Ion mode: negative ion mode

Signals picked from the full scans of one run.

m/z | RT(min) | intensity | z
360.022 | 1.66 | 5.7e2 | -
359.027 | 1.67 | 6.1e2 | -
785.022 | 1.67 | 7.4e1 | -
755.015 | 1.67 | 2.4e2 | -
526.944 | 1.67 | 8.0e1 | -
389.041 | 1.68 | 1.8e2 | -
388.032 | 1.71 | 1.1e3 | 1
763.210 | 1.87 | 2.8e2 | -
427.141 | 1.88 | 7.9e2 | 1
480.054 | 1.88 | 9.5e1 | -
765.223 | 1.88 | 7.4e1 | -
611.138 | 1.89 | 1.4e3 | 1
664.053 | 1.89 | 1.6e2 | -
665.059 | 1.89 | 1.5e2 | -
612.143 | 1.90 | 3.1e2 | 1
1339.415 | 1.90 | 9.5e1 | 1
513.141 | 1.91 | 1.0e2 | -
763.217 | 1.98 | 2.2e2 | 1
763.206 | 1.99 | 2.2e2 | -
450.049 | 2.00 | 1.6e3 | -
451.059 | 2.00 | 3.4e2 | -
452.049 | 2.00 | 3.3e2 | -
647.201 | 2.02 | 1.2e2 | -
685.172 | 2.07 | 7.6e1 | -
645.186 | 2.11 | 8.7e1 | -
559.182 | 2.13 | 2.1e2 | -
436.038 | 2.20 | 7.9e1 | 1
769.051 | 2.25 | 3.6e2 | -
768.076 | 2.25 | 8.3e1 | -
878.966 | 2.26 | 1.6e2 | -
895.968 | 2.26 | 1.1e2 | -
1170.068 | 2.26 | 8.5e1 | -
451.993 | 2.27 | 4.8e3 | 1
745.084 | 2.27 | 4.4e3 | 1
371.992 | 2.27 | 4.2e3 | -
373.018 | 2.27 | 3.6e3 | -
374.022 | 2.27 | 3.5e3 | 1
825.042 | 2.27 | 1.6e3 | 1
130.031 | 2.27 | 8.2e2 | 1
665.132 | 2.27 | 7.6e2 | 1
373.259 | 2.27 | 4.8e2 | -
531.953 | 2.27 | 4.4e2 | 1
1118.141 | 2.27 | 4.2e2 | 1
905.004 | 2.27 | 2.8e2 | 1
373.607 | 2.27 | 2.6e2 | -
1198.095 | 2.27 | 2.5e2 | -
290.982 | 2.27 | 2.0e2 | -
195.031 | 2.27 | 1.9e2 | -
209.989 | 2.27 | 1.5e2 | -
1142.099 | 2.27 | 1.5e2 | -
1544.120 | 2.27 | 1.2e2 | 1
1278.053 | 2.27 | 9.9e1 | -
1491.184 | 2.27 | 9.7e1 | -
1571.138 | 2.27 | 8.5e1 | -
1251.025 | 2.27 | 8.1e1 | 1
260.018 | 2.27 | 7.3e1 | -
372.630 | 2.27 | 2.7e3 | -
372.487 | 2.27 | 2.5e3 | -
372.323 | 2.27 | 1.4e3 | -
259.008 | 2.27 | 7.3e2 | 1
372.891 | 2.27 | 5.5e2 | -
374.595 | 2.27 | 4.4e2 | -
274.988 | 2.27 | 4.2e2 | 1
241.000 | 2.27 | 3.4e2 | 1
534.094 | 2.27 | 1.6e2 | -
227.022 | 2.27 | 1.3e2 | -
320.960 | 2.27 | 1.3e2 | -
614.051 | 2.27 | 1.2e2 | -
292.087 | 2.27 | 1.1e2 | -
194.012 | 2.27 | 1.1e2 | -
1180.056 | 2.27 | 1.0e2 | 1
879.953 | 2.27 | 7.3e1 | -
1171.053 | 2.28 | 8.4e2 | -
371.738 | 2.28 | 2.2e2 | -
1172.057 | 2.29 | 1.1e3 | 1
1182.049 | 2.29 | 1.1e2 | -
796.007 | 2.29 | 9.6e1 | -
1156.090 | 2.29 | 8.3e1 | -
770.059 | 2.29 | 8.2e1 | -
797.999 | 2.30 | 1.3e3 | 1
767.070 | 2.30 | 3.0e2 | -
784.048 | 2.30 | 1.0e2 | -
771.051 | 2.30 | 7.9e1 | -
1283.219 | 2.31 | 7.0e1 | 1
909.158 | 2.32 | 2.0e2 | -
536.108 | 2.33 | 1.2e2 | -
470.958 | 2.34 | 1.9e2 | -
418.079 | 2.38 | 3.8e2 | 1
464.063 | 2.39 | 1.9e3 | 1
163.040 | 2.40 | 9.7e1 | -
224.052 | 2.41 | 4.0e2 | -
208.061 | 2.43 | 1.5e2 | -
341.088 | 2.44 | 2.5e2 | -
303.070 | 2.46 | 1.4e2 | -
373.048 | 2.54 | 7.0e1 | -
463.052 | 2.57 | 1.2e2 | -
408.019 | 2.58 | 2.4e3 | -
407.029 | 2.58 | 2.4e3 | -
406.632 | 2.58 | 6.0e2 | -
813.065 | 2.58 | 4.0e2 | 1
485.988 | 2.58 | 4.0e2 | -
406.503 | 2.58 | 3.8e2 | -
1274.029 | 2.58 | 2.9e2 | 1
409.037 | 2.58 | 2.6e2 | -
837.032 | 2.58 | 1.9e2 | -
835.043 | 2.58 | 1.9e2 | -
851.020 | 2.58 | 1.5e2 | -
786.015 | 2.58 | 1.4e2 | -
487.979 | 2.58 | 9.7e1 | -
733.103 | 2.58 | 7.2e1 | -
274.988 | 2.58 | 7.1e1 | -
865.973 | 2.59 | 5.2e2 | 1
422.023 | 2.59 | 4.3e2 | 1
410.028 | 2.59 | 1.3e2 | -
259.011 | 2.59 | 1.2e2 | -
504.946 | 2.60 | 2.0e2 | 1
316.074 | 2.66 | 4.9e2 | 1
684.059 | 2.66 | 3.6e2 | 1
413.986 | 2.66 | 1.9e2 | -
414.990 | 2.66 | 1.7e2 | -
152.010 | 2.66 | 8.4e1 | -
153.018 | 2.66 | 7.8e1 | -
655.101 | 2.66 | 7.2e1 | -
588.039 | 2.67 | 9.2e1 | -
374.054 | 2.68 | 5.0e2 | -
450.055 | 2.69 | 3.2e2 | -
504.085 | 2.80 | 1.0e2 | -
404.003 | 2.83 | 1.2e2 | -
480.079 | 2.87 | 1.8e3 | -
479.077 | 2.87 | 1.7e3 | -
481.090 | 2.87 | 2.9e2 | -
577.002 | 2.87 | 2.8e2 | 1
482.084 | 2.87 | 1.5e2 | -
414.087 | 2.88 | 2.7e2 | -
432.095 | 2.93 | 9.3e1 | -
387.058 | 2.96 | 7.3e2 | -
388.052 | 2.97 | 7.7e2 | 1
484.972 | 2.97 | 1.7e2 | -
727.190 | 2.97 | 1.5e2 | 1
422.041 | 3.13 | 9.5e2 | 1
421.048 | 3.13 | 9.1e2 | -
518.961 | 3.13 | 1.8e2 | -
436.038 | 3.14 | 5.4e2 | 1
508.095 | 3.15 | 4.1e2 | 1
323.129 | 3.16 | 7.4e2 | -
324.137 | 3.16 | 1.4e2 | -
285.059 | 3.21 | 1.7e2 | -
137.016 | 3.23 | 1.0e2 | -
551.172 | 3.31 | 2.3e2 | 1
343.062 | 3.31 | 1.0e2 | -
190.050 | 3.33 | 7.1e1 | -
549.254 | 3.36 | 8.3e1 | -
591.015 | 3.37 | 3.4e2 | 1
1007.193 | 3.37 | 1.3e2 | -
494.092 | 3.38 | 4.1e3 | -
492.767 | 3.38 | 1.5e3 | -
428.100 | 3.38 | 9.3e2 | 1
985.212 | 3.38 | 7.7e2 | 1
492.621 | 3.38 | 4.7e2 | -
1038.123 | 3.38 | 4.4e2 | 1
496.105 | 3.38 | 2.2e2 | -
1533.242 | 3.38 | 1.3e2 | 1
572.059 | 3.39 | 3.9e2 | -
941.160 | 3.39 | 2.5e2 | 1
1488.197 | 3.39 | 1.3e2 | -
1041.128 | 3.39 | 1.1e2 | 1
574.053 | 3.39 | 9.3e1 | -
964.128 | 3.39 | 8.7e1 | 1
248.845 | 3.39 | 7.5e1 | -
993.079 | 3.40 | 2.7e2 | 1
860.203 | 3.40 | 1.5e2 | -
527.011 | 3.40 | 1.0e2 | -
290.982 | 3.40 | 9.5e1 | -
259.013 | 3.40 | 8.7e1 | -
449.039 | 3.41 | 1.5e3 | -
388.068 | 3.41 | 7.8e2 | -
450.049 | 3.41 | 3.0e2 | -
479.043 | 3.41 | 2.2e2 | -
948.013 | 3.41 | 1.7e2 | -
815.149 | 3.41 | 1.6e2 | 1
895.110 | 3.41 | 1.4e2 | -
390.069 | 3.41 | 1.0e2 | -
463.047 | 3.41 | 9.4e1 | -
962.150 | 3.41 | 9.2e1 | -
917.087 | 3.41 | 8.3e1 | -
545.973 | 3.42 | 1.3e2 | -
451.050 | 3.42 | 2.2e2 | 1
137.020 | 3.43 | 2.6e2 | -
223.058 | 3.44 | 5.2e2 | 1
385.113 | 3.44 | 1.6e2 | 1
901.250 | 3.48 | 1.6e2 | 1
388.070 | 3.52 | 4.5e2 | -
446.113 | 3.54 | 2.5e2 | -
247.061 | 3.54 | 7.7e1 | -
521.198 | 3.69 | 7.7e1 | -
508.094 | 3.70 | 2.7e2 | 1
247.061 | 3.70 | 1.1e2 | -
351.120 | 3.72 | 1.2e2 | -
771.196 | 3.74 | 3.8e2 | 1
223.061 | 3.74 | 8.0e1 | -
739.198 | 3.75 | 6.3e3 | 1
838.128 | 3.75 | 2.6e2 | 1
792.118 | 3.75 | 1.4e2 | 1
775.186 | 3.75 | 1.3e2 | -
837.167 | 3.75 | 1.2e2 | -
857.148 | 3.75 | 7.5e1 | -
593.144 | 3.75 | 7.1e1 | -
400.071 | 3.76 | 9.1e1 | -
532.979 | 3.79 | 9.6e1 | -
434.043 | 3.80 | 2.9e3 | -
435.064 | 3.80 | 7.2e2 | -
436.056 | 3.80 | 7.1e2 | 1
450.053 | 3.80 | 7.1e2 | 1
423.062 | 3.81 | 4.9e2 | -
424.056 | 3.81 | 3.6e2 | -
509.979 | 3.82 | 9.1e1 | -
862.124 | 3.83 | 8.8e1 | -
473.093 | 3.83 | 7.7e1 | -
385.088 | 3.84 | 4.4e3 | -
386.107 | 3.84 | 1.8e3 | -
223.053 | 3.84 | 1.4e3 | -
771.225 | 3.84 | 7.0e2 | 1
1210.267 | 3.84 | 6.8e2 | 1
387.119 | 3.84 | 3.7e2 | -
325.089 | 3.84 | 2.7e2 | -
265.070 | 3.84 | 2.6e2 | -
224.064 | 3.84 | 2.3e2 | -
1596.386 | 3.84 | 1.6e2 | 1
295.082 | 3.84 | 1.4e2 | 1
870.157 | 3.84 | 1.4e2 | -
860.121 | 3.84 | 1.2e2 | -
116.927 | 3.84 | 9.4e1 | 1
179.069 | 3.84 | 8.7e1 | -
874.158 | 3.84 | 8.4e1 | -
822.154 | 3.84 | 8.4e1 | 1
809.196 | 3.84 | 8.2e1 | -
483.079 | 3.84 | 8.1e1 | -
205.040 | 3.85 | 1.5e3 | -
824.140 | 3.85 | 9.1e2 | 1
247.057 | 3.85 | 7.5e2 | 1
190.022 | 3.85 | 4.5e2 | -
206.054 | 3.85 | 3.3e2 | -
164.045 | 3.85 | 2.9e2 | -
769.218 | 3.85 | 2.7e2 | 1
551.174 | 3.85 | 1.5e2 | 1
607.161 | 3.85 | 1.4e2 | 1
427.102 | 3.85 | 1.3e2 | 1
795.188 | 3.85 | 1.1e2 | -
875.156 | 3.85 | 9.5e1 | -
221.081 | 3.85 | 8.2e1 | -
530.034 | 3.86 | 4.3e2 | 1
468.148 | 3.88 | 1.3e2 | -
477.185 | 3.88 | 7.1e1 | -
232.071 | 3.89 | 1.9e2 | -
1008.042 | 3.92 | 1.9e2 | 1
711.106 | 3.92 | 1.1e2 | -
979.099 | 3.92 | 8.4e1 | -
873.158 | 3.92 | 5.1e2 | 1
509.050 | 3.92 | 3.1e2 | 1
481.058 | 3.92 | 3.0e2 | 1
480.070 | 3.92 | 2.7e2 | -
493.057 | 3.92 | 2.6e2 | 1
861.161 | 3.92 | 2.3e2 | 1
575.976 | 3.92 | 2.2e2 | -
955.120 | 3.92 | 1.6e2 | 1
977.114 | 3.92 | 1.1e2 | -
433.206 | 3.92 | 8.9e1 | -
879.171 | 3.92 | 7.6e1 | -
476.051 | 3.92 | 7.4e1 | -
479.057 | 3.93 | 1.4e3 | -
506.118 | 3.94 | 2.6e2 | -
389.122 | 3.96 | 1.8e2 | 1
551.171 | 3.97 | 1.0e2 | -
223.058 | 3.97 | 5.3e2 | 1
484.028 | 3.97 | 2.4e2 | 1
825.143 | 3.97 | 1.9e2 | -
385.100 | 3.98 | 2.1e3 | -
205.046 | 3.98 | 6.8e2 | -
386.114 | 3.98 | 5.3e2 | 1
247.059 | 3.98 | 2.4e2 | -
190.026 | 3.98 | 1.4e2 | -
609.141 | 3.98 | 1.2e2 | -
206.052 | 3.98 | 1.0e2 | -
164.047 | 3.98 | 8.8e1 | -
808.110 | 3.98 | 8.1e1 | -
755.196 | 3.99 | 2.7e3 | 1
519.180 | 4.00 | 3.0e2 | 1
681.235 | 4.00 | 2.9e2 | 1
357.134 | 4.00 | 1.2e2 | -
431.190 | 4.02 | 2.2e2 | 1
433.202 | 4.03 | 2.9e2 | 1
385.188 | 4.03 | 1.4e2 | 1
486.116 | 4.03 | 7.8e1 | -
532.120 | 4.03 | 7.6e1 | -
389.124 | 4.03 | 1.0e2 | -
193.050 | 4.03 | 9.1e1 | -
975.377 | 4.04 | 1.1e2 | -
369.080 | 4.05 | 6.7e2 | 1
755.194 | 4.11 | 8.0e1 | -
369.081 | 4.18 | 3.3e2 | 1
402.090 | 4.19 | 1.6e2 | -
513.211 | 4.20 | 2.1e2 | 1
593.145 | 4.26 | 8.7e2 | 1
402.082 | 4.27 | 1.2e3 | -
403.091 | 4.27 | 2.4e2 | -
404.086 | 4.27 | 1.8e2 | -
322.093 | 4.28 | 1.3e2 | 1
436.072 | 4.33 | 2.1e2 | -
753.217 | 4.36 | 1.5e2 | -
494.080 | 4.38 | 9.5e1 | -
475.168 | 4.39 | 1.1e2 | -
402.085 | 4.40 | 5.1e2 | -
403.094 | 4.41 | 9.5e1 | -
813.315 | 4.46 | 1.3e2 | 1
797.320 | 4.47 | 1.8e2 | -
480.063 | 4.51 | 3.4e2 | 1
477.053 | 4.52 | 2.5e3 | 1
446.040 | 4.52 | 7.2e2 | -
447.049 | 4.52 | 4.9e2 | -
448.056 | 4.52 | 3.5e3 | -
449.077 | 4.52 | 9.3e2 | -
450.069 | 4.52 | 8.6e2 | 1
546.996 | 4.52 | 1.4e2 | -
464.068 | 4.53 | 7.5e2 | 1
431.189 | 4.57 | 9.9e1 | -
577.149 | 4.61 | 1.6e3 | 1
676.068 | 4.61 | 9.9e1 | -
677.078 | 4.61 | 7.8e1 | -
959.376 | 4.64 | 8.2e1 | 1
975.372 | 4.65 | 7.2e1 | 1
565.191 | 4.66 | 1.5e2 | 1
521.198 | 4.69 | 7.8e1 | -
781.288 | 4.70 | 1.0e2 | -
329.137 | 4.70 | 8.6e1 | 1
341.120 | 4.80 | 2.6e2 | 1
483.992 | 4.88 | 2.8e2 | -
732.055 | 4.90 | 2.1e3 | 1
164.041 | 4.90 | 8.0e2 | -
339.070 | 4.90 | 6.6e2 | 1
224.062 | 4.90 | 6.3e2 | -
703.107 | 4.90 | 4.6e2 | 1
179.070 | 4.90 | 3.1e2 | -
701.122 | 4.90 | 2.1e2 | -
436.964 | 4.90 | 1.7e2 | -
222.053 | 4.90 | 1.6e2 | -
392.975 | 4.90 | 1.2e2 | -
728.059 | 4.90 | 1.2e2 | 1
1073.151 | 4.90 | 1.1e2 | 1
163.039 | 4.90 | 8.5e1 | -
223.041 | 4.90 | 2.1e3 | -
133.012 | 4.90 | 4.7e2 | -
438.984 | 4.90 | 4.6e2 | 1
208.034 | 4.90 | 3.9e2 | -
730.051 | 4.90 | 3.6e2 | -
731.054 | 4.90 | 3.3e2 | -
115.002 | 4.90 | 2.2e2 | -
741.062 | 4.90 | 1.7e2 | -
149.022 | 4.90 | 1.6e2 | -
463.933 | 4.90 | 1.6e2 | -
165.051 | 4.90 | 1.4e2 | -
223.417 | 4.90 | 1.3e2 | -
743.062 | 4.90 | 1.3e2 | -
702.113 | 4.90 | 1.1e2 | -
440.961 | 4.90 | 1.1e2 | -
396.968 | 4.90 | 8.2e1 | -
745.058 | 4.90 | 7.7e1 | -
677.128 | 4.91 | 1.5e3 | 1
427.099 | 4.91 | 4.1e2 | 1
225.063 | 4.91 | 1.3e2 | -
517.133 | 4.91 | 1.3e2 | 1
401.122 | 4.91 | 1.2e2 | -
768.035 | 4.91 | 1.1e2 | 1
445.113 | 4.91 | 9.9e1 | -
561.118 | 4.91 | 9.1e1 | -
421.992 | 4.91 | 7.4e1 | -
455.997 | 4.92 | 1.2e2 | -
465.934 | 4.92 | 1.1e2 | -
492.061 | 4.95 | 3.8e2 | -
164.045 | 4.98 | 4.3e2 | -
730.045 | 4.99 | 2.2e2 | -
533.172 | 4.99 | 7.2e1 | -
494.075 | 5.01 | 8.0e2 | 1
416.101 | 5.12 | 6.4e2 | -
418.105 | 5.12 | 7.9e1 | -
417.112 | 5.12 | 1.2e2 | -
450.085 | 5.18 | 2.1e2 | 1
462.050 | 5.26 | 4.7e3 | -
465.094 | 5.26 | 4.4e2 | -
949.153 | 5.26 | 1.2e2 | 1
963.150 | 5.26 | 8.0e1 | -
463.075 | 5.27 | 2.5e3 | -
978.105 | 5.27 | 3.4e2 | 1
462.734 | 5.27 | 3.0e2 | -
925.189 | 5.27 | 2.5e2 | 1
462.598 | 5.27 | 1.9e2 | -
542.049 | 5.27 | 1.6e2 | 1
1444.208 | 5.27 | 8.2e1 | -
464.073 | 5.28 | 2.8e3 | -
465.096 | 5.28 | 4.6e2 | -
947.175 | 5.28 | 1.5e2 | -
